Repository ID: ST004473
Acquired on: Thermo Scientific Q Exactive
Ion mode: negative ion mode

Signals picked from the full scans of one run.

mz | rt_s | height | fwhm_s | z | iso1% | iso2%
144.870 | 425 | 8.5e5 | 12 | - | - | -
159.066 | 425 | 7.5e5 | 44 | - | - | -
330.919 | 425 | 4.6e5 | 8 | 1 | 25 | -
144.067 | 425 | 4.0e5 | 12 | - | - | -
252.942 | 425 | 3.0e5 | 8 | - | - | -
110.899 | 425 | 2.2e5 | 12 | - | - | -
88.004 | 425 | 7.8e5 | 19 | - | - | -
112.040 | 425 | 2.5e5 | 31 | - | - | -
96.922 | 426 | 9.5e5 | 18 | - | - | -
99.009 | 426 | 4.6e5 | 6 | - | - | -
130.889 | 426 | 4.1e5 | 8 | - | - | -
77.015 | 426 | 8.9e5 | 24 | - | - | -
208.935 | 426 | 8.4e5 | 4 | - | - | -
130.957 | 426 | 8.0e5 | 32 | - | - | -
90.019 | 426 | 5.8e5 | 36 | - | - | -
187.098 | 426 | 4.3e5 | 29 | - | - | -
161.045 | 426 | 2.7e5 | 18 | - | - | -
317.162 | 427 | 6.9e5 | 6 | 1 | 18 | -
171.103 | 427 | 4.0e5 | 160 | - | - | -
203.056 | 427 | 2.6e5 | 14 | - | - | -
168.914 | 427 | 2.5e5 | 12 | - | - | -
241.108 | 427 | 2.4e5 | 14 | - | - | -
220.971 | 427 | 2.2e5 | 7 | - | - | -
164.840 | 427 | 1.1e6 | 6 | - | - | -
157.908 | 427 | 3.7e5 | 7 | - | - | -
227.093 | 427 | 3.7e5 | 10 | - | - | -
210.932 | 427 | 3.7e5 | 5 | - | - | -
74.024 | 427 | 3.0e5 | 5 | - | - | -
138.056 | 427 | 2.7e5 | 9 | - | - | -
227.087 | 427 | 2.7e5 | 59 | - | - | -
128.999 | 427 | 2.6e5 | 14 | - | - | -
204.043 | 427 | 1.3e6 | 8 | 1 | 9 | 33
162.842 | 427 | 1.2e6 | 5 | - | - | -
150.056 | 427 | 9.4e5 | 10 | - | - | -
166.051 | 427 | 3.7e5 | 24 | - | - | -
118.969 | 428 | 7.4e5 | 29 | - | - | -
247.082 | 428 | 4.7e5 | 12 | - | - | -
175.025 | 428 | 2.8e5 | 11 | - | - | -
122.061 | 428 | 2.4e5 | 7 | - | - | -
191.020 | 428 | 7.7e5 | 11 | - | - | -
303.070 | 428 | 6.8e5 | 6 | - | - | -
155.911 | 428 | 4.7e5 | 7 | - | - | -
166.835 | 428 | 4.3e5 | 6 | - | - | -
191.040 | 428 | 2.9e5 | 10 | - | - | -
256.040 | 428 | 5.9e5 | 7 | - | - | -
167.066 | 428 | 4.8e5 | 64 | - | - | -
105.038 | 428 | 4.5e5 | 56 | - | - | -
94.965 | 429 | 6.7e5 | 18 | - | - | -
281.249 | 429 | 5.4e5 | 63 | - | - | -
224.068 | 429 | 5.1e5 | 11 | - | - | -
74.024 | 429 | 3.1e5 | 2 | - | - | -
327.993 | 429 | 3.0e5 | 5 | - | - | -
152.884 | 429 | 2.7e5 | 16 | - | - | -
135.045 | 429 | 2.6e5 | 179 | - | - | -
98.025 | 429 | 7.3e5 | 16 | - | - | -
192.959 | 429 | 6.6e5 | 29 | - | - | -
319.140 | 429 | 3.2e5 | 9 | - | - | -
150.887 | 429 | 2.5e5 | 17 | - | - | -
185.082 | 429 | 2.3e5 | 28 | - | - | -
243.062 | 429 | 1.2e6 | 13 | - | - | -
235.072 | 429 | 7.2e5 | 5 | 1 | 14 | -
256.236 | 429 | 7.0e5 | 62 | - | - | -
146.008 | 429 | 4.8e5 | 10 | - | - | -
322.077 | 429 | 3.3e5 | 5 | - | - | -
131.071 | 429 | 2.5e5 | 56 | - | - | -
214.072 | 430 | 9.6e5 | 6 | 1 | 13 | -
309.043 | 430 | 8.5e5 | 5 | - | - | -
273.067 | 430 | 8.3e5 | 6 | - | - | -
261.055 | 430 | 7.9e5 | 7 | 1 | 11 | 24
284.268 | 430 | 7.4e5 | 62 | - | - | -
229.072 | 430 | 4.0e5 | 16 | - | - | -
217.072 | 430 | 3.8e5 | 12 | - | - | -
311.040 | 430 | 3.3e5 | 6 | - | - | -
257.103 | 430 | 3.1e5 | 14 | - | - | -
272.035 | 430 | 2.4e5 | 6 | - | - | -
287.187 | 430 | 2.3e5 | 8 | - | - | -
325.160 | 430 | 2.3e5 | 9 | - | - | -
276.978 | 430 | 2.2e5 | 8 | - | - | -
194.956 | 430 | 2.2e5 | 34 | - | - | -
215.056 | 430 | 9.5e5 | 7 | - | - | -
182.930 | 430 | 8.7e5 | 8 | 1 | 12 | 45
97.029 | 430 | 8.4e5 | 8 | - | - | -
250.049 | 430 | 3.3e5 | 5 | - | - | -
218.034 | 430 | 3.0e5 | 13 | - | - | -
121.944 | 430 | 2.9e5 | 45 | - | - | -
227.202 | 430 | 2.7e5 | 172 | - | - | -
257.176 | 430 | 9.8e5 | 8 | 1 | 17 | -
102.018 | 430 | 5.7e5 | 9 | - | - | -
173.004 | 430 | 4.8e5 | 13 | - | - | -
91.031 | 430 | 3.7e5 | 4 | - | - | -
167.989 | 430 | 2.7e5 | 10 | - | - | -
73.011 | 430 | 2.6e5 | 9 | - | - | -
171.066 | 431 | 2.8e5 | 28 | - | - | -
134.047 | 431 | 1.1e6 | 20 | - | - | -
119.947 | 431 | 7.6e5 | 46 | - | - | -
187.061 | 431 | 6.6e5 | 16 | - | - | -
234.048 | 431 | 5.2e5 | 12 | - | - | -
192.030 | 431 | 3.8e5 | 9 | - | - | -
118.041 | 431 | 3.5e5 | 36 | - | - | -
195.007 | 431 | 3.0e5 | 6 | - | - | -
263.097 | 431 | 2.8e5 | 26 | - | - | -
221.034 | 431 | 1.2e6 | 12 | - | - | -
294.032 | 431 | 6.5e5 | 9 | - | - | -
194.046 | 431 | 3.9e5 | 11 | - | - | -
175.061 | 431 | 3.5e5 | 6 | - | - | -
225.017 | 431 | 3.1e5 | 6 | - | - | -
136.052 | 431 | 2.9e5 | 30 | - | - | -
296.029 | 431 | 2.5e5 | 10 | - | - | -
243.087 | 431 | 2.5e5 | 22 | - | - | -
285.171 | 431 | 2.3e5 | 17 | - | - | -
105.989 | 432 | 1.8e6 | 62 | - | - | -
98.967 | 432 | 1.7e6 | 23 | - | - | -
258.055 | 432 | 9.0e5 | 12 | - | - | -
210.983 | 432 | 6.8e5 | 14 | - | - | -
132.954 | 432 | 3.2e5 | 22 | - | - | -
233.017 | 432 | 2.4e5 | 13 | - | - | -
299.187 | 432 | 2.4e5 | 11 | - | - | -
307.062 | 432 | 2.3e5 | 10 | - | - | -
226.012 | 432 | 9.9e5 | 16 | - | - | -
85.029 | 432 | 8.9e5 | 14 | - | - | -
219.087 | 432 | 5.6e5 | 12 | - | - | -
173.009 | 432 | 4.8e5 | 16 | - | - | -
157.087 | 432 | 4.5e5 | 19 | - | - | -
74.024 | 432 | 3.1e5 | 26 | - | - | -
148.040 | 432 | 3.1e5 | 13 | - | - | -
111.009 | 432 | 2.9e5 | 23 | - | - | -
217.108 | 432 | 2.5e5 | 28 | - | - | -
121.031 | 433 | 5.1e5 | 44 | - | - | -
228.009 | 433 | 3.3e5 | 15 | - | - | -
253.032 | 433 | 2.9e5 | 17 | - | - | -
273.171 | 433 | 9.9e5 | 8 | 1 | 18 | -
246.056 | 433 | 5.6e5 | 23 | - | - | -
366.142 | 433 | 5.2e5 | 7 | - | - | -
140.964 | 433 | 3.2e5 | 5 | - | - | -
106.041 | 433 | 2.5e5 | 2 | - | - | -
91.031 | 433 | 5.2e5 | 3 | - | - | -
195.030 | 434 | 1.6e6 | 10 | - | - | -
303.083 | 434 | 2.7e5 | 13 | - | - | -
155.010 | 434 | 6.4e5 | 12 | - | - | -
243.082 | 434 | 3.2e5 | 26 | - | - | -
183.061 | 435 | 4.4e5 | 28 | - | - | -
111.020 | 435 | 7.6e5 | 17 | - | - | -
151.040 | 435 | 2.9e5 | 24 | - | - | -
209.949 | 435 | 1.3e6 | 11 | - | - | -
176.002 | 436 | 2.6e5 | 15 | - | - | -
632.301 | 437 | 3.4e5 | 16 | - | - | -
259.155 | 437 | 4.5e5 | 18 | - | - | -
92.975 | 437 | 2.4e5 | 61 | - | - | -
254.015 | 438 | 1.3e6 | 24 | - | - | -
236.005 | 439 | 3.4e5 | 70 | - | - | -
329.085 | 439 | 1.1e6 | 15 | 1 | 13 | -
326.111 | 440 | 1.6e6 | 16 | 1 | 13 | -
127.001 | 440 | 4.7e5 | 41 | - | - | -
417.322 | 440 | 4.2e5 | 162 | - | - | -
215.093 | 441 | 7.1e5 | 36 | 1 | 13 | -
165.030 | 441 | 3.0e5 | 16 | - | - | -
122.033 | 442 | 3.3e5 | 220 | - | - | -
121.041 | 442 | 2.7e5 | 13 | - | - | -
99.009 | 442 | 8.2e5 | 22 | - | - | -
174.017 | 442 | 3.4e5 | 15 | - | - | -
268.997 | 442 | 2.3e5 | 17 | - | - | -
389.291 | 443 | 1.1e6 | 142 | - | - | -
185.043 | 443 | 3.3e5 | 8 | - | - | -
106.041 | 444 | 7.1e5 | 1 | - | - | -
303.233 | 444 | 4.7e5 | 61 | - | - | -
140.964 | 445 | 3.8e5 | 15 | - | - | -
390.294 | 446 | 2.8e5 | 60 | - | - | -
229.144 | 448 | 3.2e5 | 20 | 1 | 14 | -
141.070 | 448 | 3.9e5 | 14 | - | - | -
140.963 | 449 | 3.8e5 | 5 | - | - | -
179.038 | 450 | 6.6e5 | 25 | - | - | -
133.051 | 450 | 3.6e5 | 10 | - | - | -
157.037 | 450 | 1.6e6 | 17 | 1 | 5 | -
218.002 | 454 | 4.7e5 | 5 | - | - | -
140.963 | 454 | 3.9e5 | 3 | - | - | -
88.040 | 454 | 2.8e5 | 11 | - | - | -
179.038 | 455 | 6.5e5 | 4 | - | - | -
141.069 | 455 | 3.3e5 | 4 | - | - | -
322.077 | 455 | 4.3e5 | 12 | - | - | -
303.081 | 455 | 3.1e5 | 8 | - | - | -
437.214 | 455 | 1.1e6 | 5 | 1 | 21 | -
300.107 | 455 | 4.1e5 | 7 | 1 | 14 | -
276.062 | 455 | 3.5e5 | 8 | - | - | -
146.082 | 456 | 5.0e5 | 8 | - | - | -
189.077 | 456 | 2.3e5 | 14 | - | - | -
141.071 | 457 | 4.0e5 | 3 | - | - | -
223.020 | 457 | 4.9e5 | 40 | - | - | -
218.006 | 457 | 3.7e5 | 42 | - | - | -
74.024 | 457 | 2.9e5 | 3 | - | - | -
199.038 | 457 | 2.4e5 | 8 | - | - | -
140.964 | 458 | 4.0e5 | 6 | - | - | -
218.204 | 458 | 2.4e5 | 2 | - | - | -
151.026 | 460 | 1.1e6 | 10 | - | - | -
181.014 | 460 | 2.9e5 | 10 | - | - | -
234.976 | 460 | 2.7e5 | 43 | - | - | -
214.022 | 461 | 2.3e5 | 9 | - | - | -
152.996 | 462 | 4.0e5 | 8 | - | - | -
160.061 | 463 | 1.2e6 | 8 | 1 | 7 | -
74.025 | 463 | 2.8e5 | 5 | 1 | 11 | -
201.026 | 464 | 9.5e5 | 45 | - | - | -
215.129 | 464 | 7.5e5 | 10 | 1 | 13 | -
299.006 | 464 | 2.4e5 | 33 | - | - | -
74.025 | 464 | 3.0e5 | 4 | - | - | -
140.963 | 465 | 3.9e5 | 3 | - | - | -
137.036 | 465 | 2.4e5 | 13 | - | - | -
130.051 | 465 | 5.7e5 | 12 | - | - | -
116.035 | 467 | 8.8e5 | 13 | 1 | 7 | -
349.081 | 467 | 4.4e5 | 8 | 1 | 15 | -
140.965 | 467 | 3.5e5 | 3 | - | - | -
141.071 | 468 | 4.1e5 | 4 | - | - | -
74.024 | 468 | 2.7e5 | 2 | - | - | -
140.963 | 469 | 3.7e5 | 3 | - | - | -
140.965 | 472 | 2.9e5 | 4 | - | - | -
175.061 | 472 | 2.6e5 | 24 | - | - | -
141.071 | 472 | 3.2e5 | 8 | - | - | -
182.032 | 472 | 2.3e5 | 8 | - | - | -
231.124 | 474 | 5.2e5 | 11 | 1 | 12 | -
201.113 | 475 | 1.2e6 | 17 | 1 | 11 | -
174.992 | 475 | 8.2e5 | 36 | - | - | -
199.098 | 475 | 3.3e5 | 10 | - | - | -
243.124 | 475 | 2.9e5 | 9 | - | - | -
74.024 | 475 | 2.4e5 | 6 | - | - | -
213.041 | 475 | 5.0e5 | 6 | 1 | 12 | -
229.108 | 475 | 3.7e5 | 8 | - | - | -
111.009 | 475 | 3.5e5 | 9 | - | - | -
241.072 | 475 | 2.3e5 | 11 | - | - | -
146.046 | 476 | 7.1e5 | 7 | - | - | -
221.046 | 476 | 3.4e5 | 6 | - | - | -
245.103 | 476 | 3.2e5 | 7 | - | - | -
360.072 | 476 | 1.5e6 | 7 | - | - | -
203.056 | 476 | 1.3e6 | 6 | 1 | 8 | -
187.098 | 476 | 1.1e6 | 8 | 1 | 11 | -
99.045 | 476 | 7.8e5 | 7 | - | - | -
229.072 | 476 | 6.4e5 | 7 | 1 | 13 | -
215.056 | 476 | 5.6e5 | 6 | 1 | 12 | -
199.969 | 476 | 5.4e5 | 8 | - | - | -
215.093 | 476 | 5.3e5 | 8 | - | - | -
106.041 | 476 | 4.0e5 | 4 | - | - | -
257.067 | 476 | 3.9e5 | 9 | - | - | -
213.077 | 476 | 3.3e5 | 8 | - | - | -
243.087 | 476 | 3.3e5 | 11 | - | - | -
197.082 | 476 | 3.1e5 | 7 | - | - | -
132.982 | 476 | 2.2e5 | 11 | - | - | -
165.019 | 477 | 1.5e6 | 7 | 1 | 10 | -
201.041 | 477 | 1.1e6 | 6 | 1 | 10 | -
217.108 | 477 | 9.1e5 | 9 | - | - | -
173.082 | 477 | 5.9e5 | 11 | - | - | -
155.035 | 477 | 4.2e5 | 7 | - | - | -
227.056 | 477 | 4.2e5 | 7 | - | - | -
187.061 | 477 | 3.3e5 | 8 | - | - | -
273.098 | 477 | 2.8e5 | 9 | - | - | -
217.035 | 477 | 2.7e5 | 7 | - | - | -
197.009 | 477 | 2.6e5 | 6 | - | - | -
143.035 | 477 | 2.5e5 | 10 | - | - | -
159.066 | 477 | 1.6e6 | 11 | 1 | 8 | -
231.087 | 477 | 6.7e5 | 7 | 1 | 12 | -
201.077 | 477 | 5.0e5 | 7 | 1 | 11 | -
259.082 | 477 | 4.9e5 | 7 | - | - | -
217.072 | 477 | 4.8e5 | 7 | - | - | -
127.076 | 477 | 4.8e5 | 8 | - | - | -
187.072 | 477 | 4.4e5 | 6 | - | - | -
157.014 | 477 | 4.2e5 | 6 | - | - | -
322.069 | 477 | 3.8e5 | 6 | - | - | -
259.119 | 477 | 3.7e5 | 7 | - | - | -
171.066 | 477 | 3.4e5 | 9 | - | - | -
221.067 | 477 | 3.1e5 | 6 | - | - | -
153.019 | 477 | 3.1e5 | 6 | - | - | -
295.050 | 477 | 3.1e5 | 9 | - | - | -
219.078 | 477 | 2.9e5 | 42 | - | - | -
231.099 | 477 | 2.7e5 | 6 | - | - | -
199.061 | 477 | 2.4e5 | 7 | - | - | -
187.025 | 477 | 4.3e5 | 7 | - | - | -
189.040 | 477 | 3.8e5 | 6 | - | - | -
259.073 | 477 | 3.8e5 | 6 | - | - | -
157.051 | 477 | 3.6e5 | 10 | - | - | -
175.025 | 477 | 2.8e5 | 7 | - | - | -
305.045 | 477 | 2.5e5 | 6 | - | - | -
116.929 | 478 | 6.5e5 | 12 | - | - | -
99.006 | 479 | 1.4e6 | 51 | - | - | -
216.099 | 479 | 7.9e5 | 7 | 1 | 8 | -
135.895 | 479 | 7.6e5 | 13 | 1 | 7 | -
132.900 | 479 | 3.3e5 | 13 | - | - | -
194.906 | 479 | 2.5e5 | 14 | - | - | -
137.892 | 480 | 2.4e5 | 12 | - | - | -
117.019 | 481 | 1.6e6 | 27 | 1 | 7 | -
73.029 | 481 | 8.6e5 | 29 | - | - | -
115.076 | 482 | 7.8e5 | 91 | - | - | -
106.041 | 483 | 5.7e5 | 1 | - | - | -
138.020 | 483 | 1.8e6 | 12 | 1 | 7 | -
76.970 | 483 | 2.4e5 | 38 | - | - | -
94.030 | 484 | 1.3e6 | 12 | 1 | 6 | -
141.070 | 484 | 2.3e5 | 6 | - | - | -
86.000 | 485 | 1.0e6 | 78 | - | - | -
94.925 | 485 | 4.0e5 | 51 | - | - | -
176.984 | 485 | 2.3e5 | 31 | - | - | -
164.140 | 486 | 5.9e5 | 4 | - | - | -
147.045 | 486 | 1.2e6 | 5 | - | - | -
144.103 | 487 | 5.1e5 | 20 | 1 | 10 | -
164.003 | 487 | 6.7e5 | 2 | 1 | 10 | -
164.138 | 488 | 7.7e5 | 2 | 1 | 10 | -
92.928 | 489 | 5.5e5 | 38 | - | - | -
95.980 | 490 | 2.3e5 | 44 | - | - | -
163.991 | 490 | 2.8e5 | 4 | - | - | -
164.151 | 490 | 2.9e5 | 5 | - | - | -
164.002 | 490 | 2.5e5 | 2 | - | - | -
164.137 | 491 | 6.8e5 | 2 | - | - | -
112.986 | 491 | 9.2e5 | 82 | - | - | -
172.958 | 491 | 2.8e5 | 57 | - | - | -
164.153 | 491 | 2.5e5 | 4 | - | - | -
74.024 | 491 | 2.4e5 | 4 | - | - | -
140.965 | 492 | 2.2e5 | 3 | - | - | -
141.070 | 492 | 2.5e5 | 3 | - | - | -
208.935 | 492 | 2.4e5 | 39 | - | - | -
164.003 | 493 | 1.0e6 | 2 | - | - | -
164.151 | 494 | 3.7e5 | 4 | - | - | -
156.001 | 494 | 4.3e5 | 71 | - | - | -
164.138 | 495 | 1.2e6 | 2 | - | - | -
588.220 | 495 | 1.1e6 | 16 | - | - | -
585.210 | 495 | 3.4e5 | 14 | 1 | 46 | -
582.199 | 495 | 1.7e6 | 16 | - | - | -
140.963 | 496 | 2.6e5 | 2 | - | - | -
74.024 | 496 | 2.2e5 | 5 | - | - | -
164.003 | 497 | 9.8e5 | 4 | - | - | -
583.203 | 497 | 6.2e5 | 15 | 1 | 32 | -
164.153 | 497 | 4.5e5 | 2 | - | - | -
163.993 | 497 | 3.8e5 | 3 | - | - | -
589.223 | 497 | 3.1e5 | 16 | - | - | -
235.954 | 497 | 2.7e5 | 36 | - | - | -
164.005 | 499 | 1.6e6 | 7 | - | - | -
73.029 | 500 | 7.1e5 | 3 | - | - | -
299.071 | 502 | 3.6e5 | 19 | - | - | -
73.029 | 502 | 6.5e5 | 1 | - | - | -
203.176 | 502 | 3.8e5 | 10 | - | - | -
163.991 | 503 | 6.5e5 | 13 | - | - | -
261.041 | 503 | 5.0e5 | 21 | - | - | -
202.993 | 503 | 3.1e5 | 9 | - | - | -
390.144 | 503 | 2.5e5 | 16 | - | - | -
116.051 | 503 | 8.0e5 | 22 | - | - | -
285.086 | 503 | 7.8e5 | 21 | 1 | 19 | -
164.151 | 504 | 6.5e5 | 14 | - | - | -
225.065 | 504 | 3.2e5 | 20 | - | - | -
131.091 | 504 | 6.1e5 | 2 | - | - | -
142.066 | 504 | 2.5e5 | 18 | - | - | -
125.900 | 505 | 2.3e5 | 7 | - | - | -
106.041 | 505 | 3.5e5 | 1 | - | - | -
239.059 | 505 | 3.1e5 | 20 | - | - | -
260.060 | 505 | 8.1e5 | 26 | 1 | 12 | 4
163.993 | 505 | 6.0e5 | 8 | 1 | 10 | -
204.080 | 505 | 2.3e5 | 20 | - | - | -
129.056 | 506 | 7.7e5 | 8 | - | - | -
121.944 | 506 | 2.3e5 | 87 | - | - | -
157.123 | 507 | 6.4e5 | 348 | - | - | -
329.151 | 507 | 5.2e5 | 14 | 1 | 18 | -
248.054 | 507 | 3.6e5 | 28 | - | - | -
222.030 | 507 | 7.0e5 | 27 | - | - | -
368.162 | 507 | 5.9e5 | 13 | - | - | -
101.061 | 507 | 5.1e5 | 99 | - | - | -
351.133 | 507 | 4.3e5 | 15 | 1 | 21 | -
129.092 | 507 | 3.1e5 | 266 | - | - | -
86.000 | 507 | 8.3e5 | 3 | - | - | -
165.069 | 507 | 6.8e5 | 22 | - | - | -
158.061 | 507 | 4.4e5 | 25 | - | - | -
224.028 | 507 | 2.4e5 | 26 | - | - | -
126.905 | 508 | 7.0e5 | 81 | - | - | -
204.064 | 508 | 7.0e5 | 27 | 1 | 11 | -
200.048 | 508 | 6.5e5 | 23 | - | - | -
116.973 | 508 | 5.9e5 | 2 | - | - | -
143.108 | 508 | 5.6e5 | 348 | - | - | -
247.078 | 508 | 3.5e5 | 20 | - | - | -
98.967 | 508 | 6.0e5 | 3 | - | - | -
148.048 | 508 | 4.4e5 | 21 | - | - | -
340.034 | 508 | 3.0e5 | 23 | - | - | -
129.056 | 509 | 7.4e5 | 13 | - | - | -
119.947 | 509 | 6.3e5 | 32 | - | - | -
130.135 | 510 | 9.7e5 | 1 | - | - | -
73.029 | 510 | 6.7e5 | 9 | - | - | -
141.071 | 510 | 2.7e5 | 4 | - | - | -
86.000 | 510 | 8.3e5 | 2 | - | - | -
116.973 | 510 | 5.9e5 | 3 | - | - | -
171.139 | 510 | 2.9e5 | 272 | - | - | -
202.991 | 510 | 2.8e5 | 7 | - | - | -
86.000 | 511 | 8.2e5 | 1 | - | - | -
126.905 | 511 | 6.8e5 | 2 | - | - | -
249.049 | 511 | 2.2e5 | 22 | - | - | -
163.993 | 512 | 4.6e5 | 3 | - | - | -
203.174 | 512 | 2.2e5 | 7 | - | - | -
164.005 | 512 | 1.6e6 | 1 | - | - | -
179.038 | 512 | 1.0e6 | 78 | - | - | -
86.000 | 512 | 8.0e5 | 4 | - | - | -
126.905 | 513 | 7.1e5 | 9 | - | - | -
73.029 | 513 | 6.1e5 | 10 | - | - | -
125.900 | 513 | 2.3e5 | 2 | - | - | -
130.039 | 513 | 1.6e6 | 2 | - | - | -
119.017 | 513 | 1.2e6 | 41 | - | - | -
525.665 | 513 | 2.8e5 | 13 | - | - | -
130.134 | 513 | 1.7e6 | 2 | - | - | -
121.031 | 513 | 6.6e5 | 129 | - | - | -
141.070 | 513 | 2.9e5 | 3 | - | - | -
164.140 | 514 | 1.2e6 | 2 | - | - | -
164.005 | 515 | 1.4e6 | 2 | - | - | -
